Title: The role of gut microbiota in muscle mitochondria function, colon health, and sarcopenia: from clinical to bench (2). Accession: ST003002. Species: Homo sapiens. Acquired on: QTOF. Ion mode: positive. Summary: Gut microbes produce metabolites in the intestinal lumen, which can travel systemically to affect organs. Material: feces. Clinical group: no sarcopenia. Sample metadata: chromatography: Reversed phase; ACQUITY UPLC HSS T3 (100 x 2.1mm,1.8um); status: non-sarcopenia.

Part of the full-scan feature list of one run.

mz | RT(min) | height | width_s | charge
412.321 | 4.95 | 6.5e2 | 3 | -
351.191 | 4.96 | 8.0e2 | 4 | -
195.138 | 4.96 | 7.1e2 | 58 | -
590.366 | 4.98 | 7.3e2 | 6 | -
605.295 | 4.98 | 4.6e2 | 12 | -
99.044 | 4.98 | 3.2e2 | 14 | -
607.311 | 4.98 | 2.9e2 | 6 | -
592.383 | 4.98 | 1.0e3 | 6 | 1
237.149 | 4.98 | 5.8e2 | 33 | -
349.174 | 4.99 | 6.5e2 | 2 | -
295.152 | 4.99 | 3.7e2 | 14 | -
336.217 | 4.99 | 3.1e2 | 3 | -
211.133 | 4.99 | 3.1e2 | 14 | -
257.081 | 5.01 | 1.2e3 | 3 | -
210.111 | 5.01 | 3.4e2 | 2 | -
221.116 | 5.01 | 2.9e2 | 5 | -
240.987 | 5.01 | 2.7e2 | 6 | -
240.123 | 5.02 | 9.1e2 | 3 | -
353.147 | 5.02 | 8.4e2 | 3 | -
810.523 | 5.02 | 7.9e2 | 3 | 1
400.269 | 5.03 | 9.0e2 | 4 | -
113.060 | 5.03 | 3.5e2 | 7 | -
317.151 | 5.03 | 3.4e2 | 3 | -
318.149 | 5.03 | 4.6e2 | 2 | -
127.076 | 5.04 | 2.9e2 | 10 | -
251.125 | 5.04 | 2.9e2 | 6 | -
511.283 | 5.06 | 4.1e2 | 3 | -
267.120 | 5.07 | 3.7e2 | 3 | -
159.992 | 5.07 | 3.0e2 | 7 | -
253.142 | 5.08 | 4.8e2 | 50 | -
239.163 | 5.08 | 3.9e2 | 9 | -
398.289 | 5.08 | 3.0e2 | 2 | -
563.354 | 5.08 | 3.0e2 | 4 | -
175.028 | 5.08 | 2.9e2 | 8 | -
199.133 | 5.08 | 2.7e2 | 2 | -
452.311 | 5.10 | 3.5e2 | 2 | -
242.129 | 5.13 | 5.1e2 | 2 | -
114.065 | 5.14 | 6.9e2 | 3 | -
306.091 | 5.15 | 1.2e3 | 4 | -
162.032 | 5.15 | 1.0e3 | 4 | -
617.295 | 5.15 | 9.4e2 | 4 | 1
349.176 | 5.15 | 8.0e2 | 4 | -
98.070 | 5.15 | 7.9e2 | 4 | -
345.051 | 5.15 | 6.2e2 | 2 | -
754.427 | 5.15 | 4.1e2 | 3 | -
146.071 | 5.15 | 3.9e2 | 2 | -
259.097 | 5.16 | 9.6e2 | 4 | -
163.042 | 5.16 | 8.1e2 | 3 | -
133.031 | 5.16 | 5.9e2 | 3 | -
412.269 | 5.16 | 5.0e2 | 4 | -
649.321 | 5.17 | 3.5e2 | 2 | -
102.969 | 5.18 | 3.2e2 | 10 | -
336.216 | 5.18 | 7.0e2 | 4 | -
225.148 | 5.19 | 5.3e2 | 44 | -
494.292 | 5.20 | 5.8e2 | 8 | -
333.181 | 5.21 | 1.3e3 | 3 | -
387.189 | 5.21 | 6.6e2 | 2 | -
107.967 | 5.21 | 3.7e2 | 33 | -
221.116 | 5.21 | 3.0e2 | 9 | -
342.227 | 5.22 | 5.2e2 | 71 | -
253.179 | 5.23 | 2.8e2 | 2 | -
269.137 | 5.23 | 2.7e2 | 2 | -
265.141 | 5.23 | 4.7e2 | 48 | -
181.123 | 5.24 | 4.6e2 | 14 | -
295.152 | 5.24 | 4.0e2 | 26 | -
309.167 | 5.24 | 3.7e2 | 26 | -
412.321 | 5.25 | 5.7e2 | 3 | -
319.165 | 5.25 | 4.9e2 | 2 | -
277.140 | 5.25 | 2.3e2 | 3 | -
95.049 | 5.26 | 2.9e2 | 9 | -
211.133 | 5.26 | 2.7e2 | 10 | -
309.205 | 5.27 | 7.8e2 | 69 | -
95.086 | 5.27 | 5.0e2 | 50 | -
211.169 | 5.27 | 4.4e2 | 50 | -
565.369 | 5.27 | 3.5e2 | 18 | -
321.168 | 5.28 | 4.6e2 | 8 | -
579.348 | 5.28 | 3.1e2 | 5 | -
297.087 | 5.29 | 8.9e2 | 3 | -
329.149 | 5.29 | 8.5e2 | 3 | -
563.354 | 5.29 | 4.3e2 | 27 | -
251.163 | 5.30 | 5.6e2 | 43 | -
347.160 | 5.31 | 1.2e3 | 3 | -
222.059 | 5.32 | 3.4e2 | 9 | -
285.124 | 5.32 | 2.9e2 | 2 | -
338.232 | 5.33 | 1.2e3 | 4 | -
312.217 | 5.33 | 9.8e2 | 4 | -
518.289 | 5.33 | 4.0e2 | 2 | -
363.178 | 5.35 | 3.1e2 | 9 | -
200.165 | 5.36 | 7.4e2 | 12 | -
356.243 | 5.37 | 7.0e2 | 5 | -
222.147 | 5.37 | 4.8e2 | 11 | -
175.028 | 5.37 | 2.5e2 | 3 | -
261.101 | 5.37 | 2.8e2 | 4 | -
347.182 | 5.39 | 5.1e2 | 40 | -
193.121 | 5.39 | 3.4e2 | 8 | -
274.145 | 5.40 | 7.6e2 | 3 | -
216.196 | 5.40 | 6.7e2 | 3 | -
81.070 | 5.40 | 5.8e2 | 72 | -
321.168 | 5.40 | 3.9e2 | 25 | -
339.178 | 5.40 | 2.8e2 | 9 | -
547.359 | 5.40 | 2.7e2 | 3 | -
378.248 | 5.40 | 2.7e2 | 3 | -
269.174 | 5.40 | 2.6e2 | 5 | -
367.209 | 5.41 | 6.4e2 | 9 | -
513.298 | 5.41 | 4.0e2 | 5 | -
141.090 | 5.41 | 3.4e2 | 5 | -
113.060 | 5.41 | 2.9e2 | 3 | -
543.295 | 5.42 | 1.3e3 | 4 | 1
529.889 | 5.42 | 2.7e2 | 19 | -
443.316 | 5.44 | 5.8e2 | 3 | -
460.342 | 5.44 | 4.7e2 | 4 | -
269.202 | 5.44 | 4.0e2 | 4 | -
240.987 | 5.44 | 3.4e2 | 17 | -
130.159 | 5.45 | 4.6e2 | 73 | -
312.217 | 5.46 | 1.0e3 | 4 | -
501.223 | 5.47 | 7.8e2 | 3 | -
524.372 | 5.47 | 2.9e2 | 2 | -
267.195 | 5.48 | 7.5e2 | 50 | -
211.133 | 5.48 | 3.8e2 | 19 | -
196.097 | 5.48 | 3.3e2 | 3 | -
255.159 | 5.49 | 4.0e2 | 43 | -
426.285 | 5.49 | 2.7e2 | 4 | -
334.296 | 5.50 | 4.6e2 | 3 | -
499.206 | 5.51 | 3.8e2 | 2 | -
383.203 | 5.52 | 3.4e2 | 25 | -
159.992 | 5.53 | 2.9e2 | 3 | -
283.108 | 5.54 | 4.6e2 | 2 | -
263.162 | 5.55 | 3.2e2 | 6 | -
395.289 | 5.56 | 5.4e2 | 5 | -
82.998 | 5.57 | 3.6e2 | 7 | -
282.079 | 5.57 | 5.6e2 | 4 | -
379.295 | 5.57 | 5.1e2 | 3 | -
207.159 | 5.57 | 3.1e2 | 5 | -
241.105 | 5.59 | 5.4e2 | 3 | -
251.125 | 5.59 | 3.5e2 | 18 | -
95.049 | 5.60 | 3.0e2 | 16 | -
406.139 | 5.61 | 7.7e2 | 3 | -
107.967 | 5.61 | 4.0e2 | 15 | -
339.178 | 5.61 | 3.1e2 | 2 | -
338.967 | 5.62 | 6.5e2 | 74 | -
261.102 | 5.62 | 3.9e2 | 9 | -
130.024 | 5.63 | 1.1e3 | 3 | -
111.000 | 5.63 | 6.9e2 | 4 | -
363.155 | 5.63 | 3.5e2 | 2 | -
491.355 | 5.63 | 3.3e2 | 3 | -
365.193 | 5.64 | 6.2e2 | 68 | -
279.157 | 5.64 | 5.8e2 | 50 | -
93.058 | 5.64 | 5.0e2 | 2 | -
157.974 | 5.64 | 2.7e2 | 5 | -
369.224 | 5.65 | 7.8e2 | 3 | -
293.211 | 5.65 | 2.6e2 | 4 | -
307.189 | 5.66 | 7.7e2 | 57 | -
193.121 | 5.66 | 3.7e2 | 3 | -
207.137 | 5.66 | 3.0e2 | 3 | -
427.266 | 5.67 | 6.2e2 | 6 | -
300.217 | 5.67 | 5.8e2 | 43 | -
239.164 | 5.67 | 5.6e2 | 48 | -
247.169 | 5.67 | 3.2e2 | 19 | -
386.289 | 5.68 | 4.2e2 | 4 | -
473.344 | 5.68 | 3.0e2 | 3 | -
100.077 | 5.68 | 2.6e2 | 3 | -
414.247 | 5.68 | 2.4e2 | 2 | -
227.164 | 5.69 | 9.1e2 | 31 | -
716.315 | 5.69 | 4.7e2 | 5 | -
365.171 | 5.70 | 1.2e3 | 3 | -
714.303 | 5.70 | 6.7e2 | 5 | 1
361.285 | 5.70 | 3.9e2 | 3 | -
412.320 | 5.71 | 7.4e2 | 5 | -
271.060 | 5.71 | 4.0e2 | 3 | -
113.060 | 5.71 | 2.6e2 | 6 | -
207.159 | 5.72 | 4.0e2 | 17 | -
501.222 | 5.72 | 6.7e2 | 3 | -
526.352 | 5.72 | 4.4e2 | 16 | -
127.075 | 5.72 | 4.1e2 | 42 | -
335.160 | 5.72 | 2.6e2 | 2 | -
383.327 | 5.73 | 9.7e2 | 3 | -
196.097 | 5.73 | 3.9e2 | 3 | -
253.142 | 5.73 | 3.0e2 | 5 | -
205.106 | 5.74 | 6.1e2 | 4 | -
225.184 | 5.74 | 4.1e2 | 42 | -
265.179 | 5.75 | 1.0e3 | 37 | -
220.093 | 5.75 | 5.7e2 | 3 | -
360.237 | 5.77 | 5.9e2 | 44 | -
325.199 | 5.77 | 5.3e2 | 54 | -
361.284 | 5.77 | 4.0e2 | 2 | -
209.154 | 5.79 | 8.3e2 | 43 | -
309.167 | 5.79 | 3.0e2 | 7 | -
380.124 | 5.80 | 7.3e2 | 3 | -
295.152 | 5.81 | 3.3e2 | 5 | -
82.998 | 5.81 | 3.1e2 | 13 | -
207.137 | 5.82 | 2.9e2 | 4 | -
321.167 | 5.82 | 2.9e2 | 8 | -
305.172 | 5.84 | 8.7e2 | 39 | -
428.312 | 5.84 | 7.2e2 | 2 | -
175.028 | 5.86 | 3.3e2 | 4 | -
267.158 | 5.87 | 9.3e2 | 5 | -
353.230 | 5.87 | 8.2e2 | 5 | -
323.183 | 5.87 | 7.9e2 | 68 | -
348.274 | 5.87 | 4.9e2 | 3 | -
349.198 | 5.88 | 6.3e2 | 85 | -
